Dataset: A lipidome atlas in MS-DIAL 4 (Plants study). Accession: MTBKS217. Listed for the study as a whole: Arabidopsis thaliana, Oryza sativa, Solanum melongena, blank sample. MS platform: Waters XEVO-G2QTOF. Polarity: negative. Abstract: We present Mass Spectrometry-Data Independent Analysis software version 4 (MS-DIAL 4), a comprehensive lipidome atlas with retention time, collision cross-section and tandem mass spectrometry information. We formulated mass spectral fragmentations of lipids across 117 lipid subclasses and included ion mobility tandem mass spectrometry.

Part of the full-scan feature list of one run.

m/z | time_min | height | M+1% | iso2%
320.7160 | 12.10 | 2.8e2 | - | -
106.0407 | 12.11 | 6.8e2 | - | -
138.0675 | 12.11 | 2.2e2 | - | -
231.9314 | 12.12 | 4.4e2 | - | -
144.8808 | 12.13 | 4.5e2 | - | -
106.0380 | 12.13 | 4.2e2 | - | -
150.0686 | 12.14 | 2.6e2 | - | -
224.8959 | 12.14 | 2.4e2 | - | -
148.0491 | 12.15 | 2.6e2 | - | -
134.0336 | 12.15 | 4.1e2 | - | -
123.0527 | 12.15 | 3.1e2 | - | -
245.9496 | 12.15 | 2.9e2 | - | -
127.0497 | 12.16 | 3.1e2 | - | -
231.9354 | 12.16 | 2.4e2 | - | -
146.9662 | 12.17 | 5.0e2 | - | -
110.0397 | 12.17 | 2.9e2 | - | -
112.9843 | 12.17 | 2.9e2 | - | -
156.9797 | 12.17 | 2.7e2 | - | -
101.9336 | 12.18 | 3.1e2 | - | -
182.8365 | 12.18 | 2.2e2 | - | -
124.0520 | 12.18 | 5.8e2 | - | -
297.8746 | 12.18 | 2.4e2 | - | -
121.0388 | 12.19 | 2.3e2 | - | -
137.0077 | 12.19 | 2.2e2 | - | -
162.8944 | 12.19 | 2.8e2 | - | -
204.9378 | 12.19 | 2.6e2 | - | -
671.4646 | 12.19 | 2.2e2 | - | -
137.0311 | 12.20 | 2.4e2 | - | -
136.0507 | 12.20 | 4.7e2 | - | -
231.9311 | 12.20 | 3.7e2 | - | -
257.8213 | 12.20 | 2.6e2 | - | -
159.8920 | 12.20 | 2.4e2 | - | -
157.9293 | 12.22 | 3.2e2 | - | -
148.0538 | 12.22 | 2.5e2 | - | -
110.0392 | 12.22 | 2.5e2 | - | -
255.8212 | 12.22 | 2.5e2 | - | -
197.8124 | 12.24 | 2.2e2 | - | -
111.0195 | 12.24 | 2.2e2 | - | -
107.0231 | 12.25 | 2.5e2 | - | -
130.9933 | 12.25 | 3.1e2 | - | -
